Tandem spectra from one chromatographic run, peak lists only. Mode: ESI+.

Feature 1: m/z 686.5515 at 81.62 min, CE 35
235.9014 18
272.2164 27
383.0590 45
403.2203 81
455.2588 28
483.8622 29
486.7867 36
521.5179 66
535.4722 23
537.3130 21
545.1651 22
549.5663 36
554.2782 49
567.1411 35
623.7399 23
637.5257 93
655.0156 36
668.5546 100

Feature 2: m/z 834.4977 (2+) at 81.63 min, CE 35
468.3340 24
492.5485 7
562.0680 12
576.3361 7
604.4105 52
610.2335 7
641.4128 8
689.4579 11
698.4222 38
740.4520 100
741.5734 8
785.3136 8
816.4982 23
1123.4727 34
1207.7229 28
1274.6974 13
1395.8159 80
1480.0640 15

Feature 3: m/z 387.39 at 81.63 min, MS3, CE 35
119.1327 24
131.0901 26
133.1000 25
142.7878 15
145.0916 36
159.0489 100
161.1936 18
171.1350 60
173.1227 27
185.2864 35
186.9954 26
199.2083 67
200.9905 15
211.0406 17
213.5260 17
219.3333 44
226.9934 16
369.7020 12

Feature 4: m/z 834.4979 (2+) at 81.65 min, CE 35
468.2417 6
542.4225 6
553.4567 5
562.3438 15
604.3998 17
689.4835 7
698.4758 20
740.4965 100
741.5974 5
791.3730 7
816.4653 17
899.7334 5
1123.5776 19
1207.8127 16
1274.7725 11
1283.7976 10
1377.7130 6
1395.7218 71

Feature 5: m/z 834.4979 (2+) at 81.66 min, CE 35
469.8110 12
502.5578 8
562.1091 11
604.5728 47
673.6391 8
689.4274 23
698.2371 16
740.9108 100
786.3873 8
816.6824 29
899.6797 8
935.5834 22
1123.7703 40
1207.6962 12
1275.7155 14
1395.6085 52
1396.5942 33
1479.9354 12

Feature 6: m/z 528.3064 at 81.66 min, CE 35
387.4082 100
510.1750 9

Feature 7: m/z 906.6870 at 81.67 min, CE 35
421.4656 23
479.1329 39
582.7083 100
643.8914 25
756.8286 25
828.6670 19

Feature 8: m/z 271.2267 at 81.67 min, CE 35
126.9957 2
155.0707 3
156.8786 2
169.0674 2
204.2469 2
217.1689 6
235.1916 28
253.1202 100
254.1057 2

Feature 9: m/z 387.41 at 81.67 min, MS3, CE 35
143.0231 100
173.2103 60
203.4285 41

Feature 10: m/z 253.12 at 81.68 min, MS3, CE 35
96.9811 4
110.8802 4
120.8334 5
123.0687 3
125.1846 2
137.1280 4
151.0460 2
156.9937 5
165.0129 3
169.1210 2
174.9523 6
193.4283 3
211.3684 8
217.2856 28
235.2331 100

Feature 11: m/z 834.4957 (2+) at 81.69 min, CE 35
468.3633 6
469.2740 10
553.6621 9
604.7936 41
690.0621 20
698.4161 20
699.2628 18
740.7571 100
741.6384 13
817.5458 10
1123.7047 14
1124.5841 11
1274.8081 7
1395.7662 26
1396.7916 53
1397.7467 14
1413.7106 7
1481.8481 6

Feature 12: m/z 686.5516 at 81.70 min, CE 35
288.7428 35
297.3153 70
349.0131 43
383.3975 72
398.9582 53
425.1949 65
454.4042 30
491.2681 91
516.7833 65
521.6639 40
565.3357 56
566.6851 100
598.6711 39
612.1781 59
631.3049 38
650.3728 67
668.2325 62
669.3623 82

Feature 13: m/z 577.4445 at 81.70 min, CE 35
204.1306 6
209.1659 11
226.8814 7
273.2040 17
321.2255 3
349.2371 52
371.4303 6
405.4184 64
412.1408 4
425.3486 9
436.2006 8
439.4085 100
461.2418 34
461.8632 23
485.4927 16
528.7831 5
533.3207 7
559.4835 27

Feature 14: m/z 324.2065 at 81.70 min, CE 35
212.0924 2
268.1558 100

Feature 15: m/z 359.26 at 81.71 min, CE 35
102.1055 3
123.1243 3
149.0828 4
187.1054 3
188.0831 3
205.0548 13
251.2518 8
265.2636 16
322.9284 3
340.3907 80
341.2619 100

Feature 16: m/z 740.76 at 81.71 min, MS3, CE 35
231.0798 30
321.6722 8
377.6339 7
451.7413 20
459.3894 31
522.3232 25
543.0723 9
577.8216 22
603.4909 12
604.7159 100
672.2540 6
673.0501 70
701.7593 17

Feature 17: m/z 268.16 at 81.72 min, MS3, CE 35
212.1188 100
252.1274 6

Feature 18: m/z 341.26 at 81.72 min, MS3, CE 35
101.9645 9
118.8840 15
121.0953 35
134.9600 15
141.0228 12
149.1864 9
165.1361 6
199.1483 11
233.3066 47
247.2810 15
251.3338 35
270.7708 7
285.3769 9
297.3566 6
305.4497 13
313.2428 17
323.1431 100
325.3898 13

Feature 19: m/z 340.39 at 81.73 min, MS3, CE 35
101.7865 10
124.9385 10
159.0174 7
200.2628 23
225.0509 13
282.9172 40
295.2344 100
296.4794 20
299.2175 12
303.1646 10
322.2746 20
323.4585 15

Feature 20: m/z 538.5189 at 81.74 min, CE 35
469.7509 3
497.0261 2
520.5208 100
522.3380 3

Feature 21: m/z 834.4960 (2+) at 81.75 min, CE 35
429.8354 16
602.3708 15
604.4720 37
605.4267 14
679.0704 16
698.3591 27
740.8011 100
741.5672 46
793.4427 15
817.4780 15
1123.5563 30
1208.7925 27
1352.8727 18
1395.7720 37
1396.8485 37
1398.0806 29
1479.8649 15
1610.3300 24

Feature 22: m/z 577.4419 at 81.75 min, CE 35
277.0620 13
311.3013 17
327.3013 6
349.3577 6
365.1343 31
367.0916 17
383.4514 4
405.0333 7
433.1736 10
461.5050 100
545.5030 13

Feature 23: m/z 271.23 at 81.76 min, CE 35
152.9378 2
183.2350 4
197.0608 4
217.2030 11
235.2787 26
253.2033 100
254.2739 2

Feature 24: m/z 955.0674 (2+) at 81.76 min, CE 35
325.8781 10
682.8726 16
818.9207 26
917.4692 10
1283.9694 10
1364.7577 12
1618.3997 7
1636.4623 8
1668.0759 7
1687.1129 10
1839.1194 11
1876.5214 14
1885.7589 29
1886.7805 10
1891.5612 8
1900.5432 100
1901.6215 18
1905.0909 33

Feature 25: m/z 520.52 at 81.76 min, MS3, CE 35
264.2560 100
280.5291 2
282.4788 11
297.1063 3
490.4293 5
502.2993 21

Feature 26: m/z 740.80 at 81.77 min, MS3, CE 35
248.3676 44
477.5318 22
527.2314 58
604.3294 100
678.9250 42

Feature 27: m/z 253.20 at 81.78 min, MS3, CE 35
80.4961 5
95.0927 3
98.9371 6
126.9165 2
129.0576 5
169.1622 2
179.2992 8
189.2300 4
207.4581 3
211.0766 6
217.2701 15
225.2699 8
234.6412 12
235.3223 100

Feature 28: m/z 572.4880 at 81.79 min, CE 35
215.2447 5
299.2800 22
327.2881 70
355.3693 18
383.2991 27
411.4781 29
439.4999 100
553.9033 2

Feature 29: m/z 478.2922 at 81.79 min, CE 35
263.1443 2
337.3610 100
417.1832 3
460.3430 82
461.4407 2

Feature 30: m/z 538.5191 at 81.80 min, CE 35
328.3482 2
491.9838 3
492.7401 2
497.0667 3
520.5006 100

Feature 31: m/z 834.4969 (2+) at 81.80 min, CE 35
468.6507 25
562.5504 11
604.4117 37
605.5324 12
698.6160 33
699.4823 10
740.7781 100
741.5255 37
785.4651 7
786.6436 7
816.8380 7
936.3635 7
1123.8228 10
1208.4009 14
1395.7898 30
1396.8168 49
1398.0240 27
1480.8625 7

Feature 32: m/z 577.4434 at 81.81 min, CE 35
299.1676 91
321.3882 29
331.3193 86
349.3567 41
377.3718 19
389.7294 12
391.4357 36
403.3357 57
405.3117 36
433.8771 47
439.5009 100
459.1829 18
461.2363 86
461.9727 99
500.4731 46
516.4875 47
529.7256 66
531.1085 25

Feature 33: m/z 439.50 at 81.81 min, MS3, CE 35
183.1200 37
210.7861 100
244.3149 13
360.4341 14
374.2338 18

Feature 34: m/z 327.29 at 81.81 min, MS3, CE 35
99.1430 75
155.0231 100

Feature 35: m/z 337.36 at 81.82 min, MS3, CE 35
109.1035 9
110.9617 6
119.1230 6
121.0285 20
147.0134 14
161.2666 16
163.1466 10
193.3962 10
203.0496 10
207.0192 7
217.2893 13
231.1681 13
235.1447 11
245.2708 100
261.2776 10
263.2200 46
301.4410 20
319.4333 21

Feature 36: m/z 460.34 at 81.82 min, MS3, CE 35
154.9811 14
163.0543 11
172.9675 5
263.2314 100
307.2782 13
389.2813 15
417.0985 94
430.2598 15

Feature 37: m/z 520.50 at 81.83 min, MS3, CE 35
236.1140 6
252.4281 3
256.2776 4
264.2944 100
282.3618 3
384.2319 4
460.9127 4
461.5148 2
476.2997 4
502.5187 36

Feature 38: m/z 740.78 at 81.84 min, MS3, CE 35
310.4323 37
326.4361 41
468.2951 81
579.2426 46
605.0899 41
637.2662 41
672.4529 26
694.7991 70
732.2368 100

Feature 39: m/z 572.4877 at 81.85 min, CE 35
283.2322 6
299.2960 20
327.2676 56
355.3743 12
383.4554 39
411.4510 22
439.4017 100
554.3192 3

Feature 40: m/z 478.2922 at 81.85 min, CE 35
245.2722 5
337.2735 100
339.3326 4
416.9391 6
460.2964 62

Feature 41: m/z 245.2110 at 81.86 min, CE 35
119.9182 18
171.2148 20
175.1752 10
211.0611 7
221.2433 4
227.2108 100
228.2874 7

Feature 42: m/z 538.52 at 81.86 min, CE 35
449.9863 2
502.4687 2
520.4444 100
529.8009 2

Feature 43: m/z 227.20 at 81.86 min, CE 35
125.0773 2
135.0548 4
142.9675 5
157.0312 2
171.1300 7
191.2030 36
209.2088 100

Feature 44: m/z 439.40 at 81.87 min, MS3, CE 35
126.9897 12
137.2180 15
155.1202 54
211.1706 100
221.4252 27
239.2714 31

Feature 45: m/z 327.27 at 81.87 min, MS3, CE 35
127.0901 39
155.1272 100

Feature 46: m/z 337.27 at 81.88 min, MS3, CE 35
105.2432 25
109.0955 26
128.9390 17
135.2285 17
140.9960 10
146.8312 7
149.0296 28
162.9028 14
173.0382 7
175.1515 23
179.0850 7
188.9099 13
219.2990 15
245.3541 100
247.2082 12
263.2496 49
307.2360 10
319.1519 13

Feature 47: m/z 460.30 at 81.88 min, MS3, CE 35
150.9738 62
154.8842 60
160.9245 12
263.4963 67
277.2821 36
306.4504 100
341.3780 49
361.1497 81
364.5117 13
369.8608 13
417.0701 90

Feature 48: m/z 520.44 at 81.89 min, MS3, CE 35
264.2427 100
264.8669 3
282.2982 4
424.6995 15
490.5467 11
502.4887 49

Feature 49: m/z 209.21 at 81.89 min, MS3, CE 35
95.0053 4
109.0405 6
120.8369 2
135.0947 12
137.0145 2
149.1634 6
191.1659 100

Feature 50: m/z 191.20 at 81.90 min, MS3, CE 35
80.8525 4
82.5678 2
93.0305 4
94.9707 30
107.0140 9
109.0939 25
120.9749 52
123.1082 4
135.0487 100
146.8755 4
149.0176 70
163.0661 22
171.0688 3

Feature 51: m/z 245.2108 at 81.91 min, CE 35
120.1413 12
132.9141 7
145.0929 11
147.1353 7
161.0106 5
162.8937 12
170.8314 4
189.2093 3
197.0537 4
199.1906 7
203.8561 4
217.1811 26
227.1718 100
228.2263 17

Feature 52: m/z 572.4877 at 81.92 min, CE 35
215.1371 8
283.2677 5
299.2825 18
327.3358 69
355.3834 14
358.6926 3
375.6890 3
383.3820 31
411.4478 28
439.4139 100
480.3232 3
554.7172 3

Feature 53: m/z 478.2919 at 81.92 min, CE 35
245.2121 7
407.8456 2
417.2622 4
460.2383 100

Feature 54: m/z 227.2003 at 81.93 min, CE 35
143.0870 4
157.0398 6
171.1270 7
191.1593 32
209.0908 100

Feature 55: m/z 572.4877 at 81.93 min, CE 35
215.2284 9
284.2224 6
299.3125 41
300.3408 15
327.3724 95
328.3528 28
355.3952 20
356.2122 10
377.3273 3
383.2758 31
384.4627 25
410.0065 3
411.4138 27
412.4321 26
439.4131 100
440.5159 74
543.4744 5
555.2822 4

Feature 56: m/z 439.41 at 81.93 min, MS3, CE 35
136.9422 100
150.9704 17
154.9871 56
211.0907 72

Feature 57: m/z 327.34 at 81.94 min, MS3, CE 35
94.9247 34
98.8970 6
126.9599 4
154.9651 100

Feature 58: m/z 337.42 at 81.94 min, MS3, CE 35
96.9827 20
108.7665 35
122.8894 20
128.8373 35
147.1543 12
151.1782 33
164.9954 30
166.5013 20
203.5288 32
207.2358 34
217.3570 100
245.2735 95
246.9855 18
263.3984 35
277.2965 28
279.3826 42
282.3232 12
301.3610 59

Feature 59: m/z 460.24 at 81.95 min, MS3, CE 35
180.2034 5
245.2627 9
263.1700 28
417.1497 100

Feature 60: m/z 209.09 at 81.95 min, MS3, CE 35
80.9840 2
94.9999 4
109.0619 3
110.9189 2
121.0308 4
123.0677 4
125.0387 3
135.0838 7
136.9975 4
149.0994 6
191.1126 100

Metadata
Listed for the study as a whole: food metagenome, blank sample
Mass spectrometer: LTQ-FT (Thermo Fisher Scientific)
Run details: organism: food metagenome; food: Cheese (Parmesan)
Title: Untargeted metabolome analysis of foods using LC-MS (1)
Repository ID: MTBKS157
